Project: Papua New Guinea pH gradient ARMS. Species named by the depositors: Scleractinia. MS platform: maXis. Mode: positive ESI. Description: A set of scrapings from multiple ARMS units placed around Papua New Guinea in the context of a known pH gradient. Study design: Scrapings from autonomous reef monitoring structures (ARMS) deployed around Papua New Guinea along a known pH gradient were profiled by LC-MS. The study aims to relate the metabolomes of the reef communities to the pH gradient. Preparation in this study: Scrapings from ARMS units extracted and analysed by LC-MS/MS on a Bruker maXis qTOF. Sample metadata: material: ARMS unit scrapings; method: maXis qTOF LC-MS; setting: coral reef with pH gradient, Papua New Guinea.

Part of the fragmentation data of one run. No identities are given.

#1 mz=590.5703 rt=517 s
588.2272=0.460;533.4296=0.410;533.2641=0.460;478.8773=0.410;387.2534=0.510;378.9121=0.400;287.1251=0.510;280.8868=0.540;262.2541=0.580;244.2358=1.000;226.9458=0.440;194.1255=0.610;125.0164=0.520;113.0583=0.640.

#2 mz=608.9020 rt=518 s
594.5999=0.116;352.2667=0.134;337.9262=0.116;337.0670=0.137;336.9203=0.262;332.2901=0.130;268.9968=0.165;268.9706=0.132;265.9470=0.146;226.9447=0.210;217.1913=0.130;200.9512=1.000;176.1442=0.123;158.9666=0.198.

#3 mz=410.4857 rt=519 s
407.2614=0.207;227.0022=0.537;214.2449=0.549;212.7821=0.403;191.0511=0.646;189.0072=0.524;186.2154=1.000;171.1067=0.305.

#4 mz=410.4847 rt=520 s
366.0668=0.781;351.2512=1.000;348.3330=0.813;297.1383=0.859;275.1253=0.766;270.3104=0.844;269.1827=0.891;242.2839=0.938;213.1596=0.813;212.0656=0.703;175.1234=0.844;161.1347=0.922;131.0871=0.813;105.0639=0.797.

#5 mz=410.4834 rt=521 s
367.3796=0.642;365.2808=0.836;296.3340=0.657;279.1156=0.836;273.1759=0.627;242.2807=0.866;235.1257=0.732;225.1688=0.866;213.1599=0.687;195.0670=1.000;183.1118=0.791;149.1351=0.821;148.9505=0.791;107.0874=0.821.

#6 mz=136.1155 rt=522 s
134.0945=0.265;133.0909=0.101;124.0766=0.131;122.0935=0.260;121.0883=1.000;120.0781=0.789;118.0682=0.134;115.0495=0.124;107.0685=0.134;106.0648=0.567;104.0546=0.108;94.0636=0.229;93.0601=0.041.

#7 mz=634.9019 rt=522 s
632.4707=0.108;598.3720=0.120;517.4120=0.111;483.3202=0.130;465.2686=0.113;429.3460=0.161;386.2452=0.149;363.9303=0.130;362.9388=0.229;323.1643=0.135;298.3130=0.137;294.9364=0.198;226.9478=1.000;158.9646=0.246.

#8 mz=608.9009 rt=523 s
607.3290=0.164;493.2061=0.164;472.9255=0.176;472.8922=0.164;430.9104=0.212;405.9213=0.343;404.9174=0.430;401.9294=0.167;337.9211=0.200;336.9259=0.657;276.9343=0.167;265.9594=0.361;226.9903=0.215;200.9511=1.000.

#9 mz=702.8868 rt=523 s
658.5601=0.114;591.5419=0.118;531.2933=0.126;483.2940=0.111;459.3803=0.121;375.2052=0.123;336.9173=0.111;295.9377=0.176;294.9355=0.239;249.1523=0.118;227.9565=0.116;226.9483=1.000;200.9500=0.217;158.9657=0.138.

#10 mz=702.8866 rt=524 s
463.2748=0.157;430.9088=0.157;419.3471=0.154;364.9183=0.162;363.9153=0.162;362.9255=0.609;362.1595=0.201;344.9468=0.157;307.1360=0.151;295.9289=0.157;293.9807=0.151;226.9492=1.000;184.0739=0.174;158.9632=0.300.

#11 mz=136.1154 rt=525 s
136.1121=0.289;134.0937=0.265;122.0893=0.161;121.9804=0.060;121.8881=0.057;121.1093=0.053;121.0875=1.000;120.1236=0.072;120.0807=0.225;119.0704=0.096;106.0659=0.172;104.0451=0.106;94.0636=0.100;91.0539=0.096.

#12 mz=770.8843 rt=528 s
572.5555=0.161;436.5002=0.143;430.9029=0.299;399.2411=0.370;398.2439=0.584;397.2373=1.000;381.2963=0.176;364.9398=0.138;362.9262=0.383;336.9381=0.153;251.1598=0.151;227.9551=0.166;226.9506=0.775;164.0042=0.156.
